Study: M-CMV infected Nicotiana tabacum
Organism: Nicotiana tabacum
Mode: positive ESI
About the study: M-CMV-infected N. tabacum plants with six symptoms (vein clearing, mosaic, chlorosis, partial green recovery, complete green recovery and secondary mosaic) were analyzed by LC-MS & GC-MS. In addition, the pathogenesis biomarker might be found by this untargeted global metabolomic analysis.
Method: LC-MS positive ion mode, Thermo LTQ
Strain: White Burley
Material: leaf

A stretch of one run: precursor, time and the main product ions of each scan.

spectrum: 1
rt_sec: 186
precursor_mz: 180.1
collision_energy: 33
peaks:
123.1: 23
132.1: 130
133.1: 551
134.0: 555
135.0: 97
146.9: 26
148.0: 49
151.0: 53
152.0: 25
161.0: 83
162.1: 135
163.1: 1000
180.1: 42

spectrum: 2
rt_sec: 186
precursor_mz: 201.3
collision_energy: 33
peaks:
71.9: 23
154.1: 33
183.1: 45
184.2: 1000
185.1: 25

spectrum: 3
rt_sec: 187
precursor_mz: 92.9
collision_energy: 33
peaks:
60.9: 175
62.0: 7
73.9: 14
75.0: 18
92.9: 1000

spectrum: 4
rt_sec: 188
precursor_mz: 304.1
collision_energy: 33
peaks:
110.9: 23
199.0: 197
276.1: 25
285.5: 57
286.1: 69
286.8: 1000

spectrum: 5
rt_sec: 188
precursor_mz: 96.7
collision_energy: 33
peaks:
95.9: 1000
96.9: 986

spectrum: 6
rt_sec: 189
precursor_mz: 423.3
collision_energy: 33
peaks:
261.1: 1000
262.1: 121
380.5: 32

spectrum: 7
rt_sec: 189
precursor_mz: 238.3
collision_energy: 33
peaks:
95.9: 346
107.9: 38
109.3: 22
109.9: 349
110.9: 25
122.0: 28
162.9: 23
175.1: 22
192.1: 68
202.1: 66
203.2: 35
219.5: 58
220.2: 1000
221.2: 208

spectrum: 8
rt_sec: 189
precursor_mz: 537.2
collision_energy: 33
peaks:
281.3: 76
298.7: 24
301.1: 36
343.2: 317
357.2: 224
375.2: 483
487.2: 22
503.2: 50
504.2: 24
505.2: 36
518.5: 75
519.1: 1000
520.1: 33

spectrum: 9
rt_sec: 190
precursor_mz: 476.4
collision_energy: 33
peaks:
459.4: 1000
460.4: 28

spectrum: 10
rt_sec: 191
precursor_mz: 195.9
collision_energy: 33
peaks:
163.0: 111
163.9: 1000
177.1: 41
178.1: 41
179.1: 25
181.9: 33

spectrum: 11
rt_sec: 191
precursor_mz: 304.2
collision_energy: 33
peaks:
199.0: 170
285.2: 33
286.1: 67
286.8: 1000

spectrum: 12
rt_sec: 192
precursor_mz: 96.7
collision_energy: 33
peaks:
67.9: 5
96.8: 1000

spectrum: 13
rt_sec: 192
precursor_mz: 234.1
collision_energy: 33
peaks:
217.1: 1000

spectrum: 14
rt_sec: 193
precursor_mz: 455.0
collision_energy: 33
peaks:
239.1: 1000

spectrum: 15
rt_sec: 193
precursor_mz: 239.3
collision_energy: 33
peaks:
78.6: 40
80.8: 32
90.8: 27
105.1: 91
113.0: 47
118.8: 29
124.0: 48
137.2: 23
137.9: 75
151.1: 73
163.1: 50
164.1: 280
166.1: 49
169.1: 102
177.2: 110
183.3: 46
192.1: 98
193.2: 215
194.4: 211
195.2: 145
196.0: 118
197.1: 550
202.7: 113
203.8: 24
206.9: 135
208.1: 46
209.4: 23
210.2: 33
211.2: 210
212.1: 45
220.1: 682
221.2: 1000
222.1: 284
223.5: 35
225.7: 92
239.4: 75

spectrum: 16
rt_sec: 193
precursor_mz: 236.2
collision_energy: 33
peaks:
218.1: 1000
219.2: 422

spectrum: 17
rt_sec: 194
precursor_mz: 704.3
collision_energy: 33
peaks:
492.4: 26
524.4: 423
542.3: 197
654.4: 47
686.3: 1000

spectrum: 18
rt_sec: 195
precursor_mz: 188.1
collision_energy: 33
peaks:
170.1: 1000

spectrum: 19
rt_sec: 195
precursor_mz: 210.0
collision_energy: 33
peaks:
105.0: 36
109.0: 42
123.0: 40
134.0: 135
134.9: 121
136.0: 32
147.1: 22
149.0: 41
150.1: 88
151.1: 82
153.1: 30
163.3: 57
164.0: 128
165.1: 53
166.2: 48
167.2: 86
173.1: 41
175.1: 64
177.1: 217
177.9: 882
179.9: 21
181.0: 76
182.1: 23
190.0: 40
191.1: 332
192.2: 444
193.1: 1000
195.6: 93
196.4: 24
209.9: 27

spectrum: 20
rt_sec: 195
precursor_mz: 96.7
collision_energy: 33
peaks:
68.9: 6
96.9: 1000

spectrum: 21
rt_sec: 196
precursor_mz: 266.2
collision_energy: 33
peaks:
231.1: 1000

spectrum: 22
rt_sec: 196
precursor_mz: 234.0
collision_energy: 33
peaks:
217.1: 1000

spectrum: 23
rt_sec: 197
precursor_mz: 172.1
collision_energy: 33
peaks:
89.0: 22
153.1: 39
154.2: 145
155.0: 1000

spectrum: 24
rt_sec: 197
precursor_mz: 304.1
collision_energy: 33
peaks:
199.1: 182
285.4: 38
286.8: 1000

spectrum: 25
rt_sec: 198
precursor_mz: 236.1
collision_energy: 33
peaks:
159.0: 1000
218.7: 143

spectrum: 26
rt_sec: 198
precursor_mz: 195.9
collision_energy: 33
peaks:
163.2: 190
163.9: 1000
177.1: 50
178.1: 50
179.0: 27
181.7: 48

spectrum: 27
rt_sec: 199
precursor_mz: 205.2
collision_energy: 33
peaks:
149.0: 112
168.9: 87
170.1: 303
173.0: 27
174.1: 39
186.2: 506
187.1: 1000
188.1: 69

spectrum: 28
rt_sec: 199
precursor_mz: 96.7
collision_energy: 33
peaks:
95.9: 938
96.9: 1000

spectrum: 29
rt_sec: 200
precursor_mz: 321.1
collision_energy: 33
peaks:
164.2: 22
181.9: 1000
303.0: 265

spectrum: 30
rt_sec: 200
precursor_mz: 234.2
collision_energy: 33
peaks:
217.1: 1000

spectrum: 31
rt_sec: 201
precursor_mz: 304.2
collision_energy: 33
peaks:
199.1: 147
285.3: 55
286.7: 1000

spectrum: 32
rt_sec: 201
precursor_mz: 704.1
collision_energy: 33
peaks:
492.3: 24
524.3: 448
541.7: 22
542.4: 54
654.5: 32
686.3: 1000

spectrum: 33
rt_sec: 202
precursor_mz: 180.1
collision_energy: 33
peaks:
123.0: 27
132.1: 135
133.0: 440
134.1: 557
135.0: 119
147.0: 34
147.9: 47
151.0: 33
161.1: 94
162.2: 214
163.1: 1000
180.1: 23

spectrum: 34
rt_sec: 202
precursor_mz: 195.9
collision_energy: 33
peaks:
163.1: 156
164.0: 1000
177.0: 51
178.0: 42
179.1: 31
181.7: 53

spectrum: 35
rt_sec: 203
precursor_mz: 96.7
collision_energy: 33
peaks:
68.9: 7
96.9: 1000

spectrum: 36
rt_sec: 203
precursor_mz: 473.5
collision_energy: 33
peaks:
162.9: 1000
164.1: 97
375.5: 56

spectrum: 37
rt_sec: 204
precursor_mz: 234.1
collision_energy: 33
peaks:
217.0: 1000

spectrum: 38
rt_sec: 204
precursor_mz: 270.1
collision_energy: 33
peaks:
83.8: 1000
224.1: 272
225.1: 24
251.0: 37
251.9: 592
253.1: 30

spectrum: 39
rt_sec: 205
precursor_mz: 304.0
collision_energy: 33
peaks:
199.1: 193
285.2: 45
286.8: 1000

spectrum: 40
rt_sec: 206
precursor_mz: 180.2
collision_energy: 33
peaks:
132.1: 113
133.0: 524
134.1: 572
135.0: 128
145.0: 23
147.9: 52
151.0: 33
161.0: 66
162.1: 137
163.0: 1000
180.1: 21
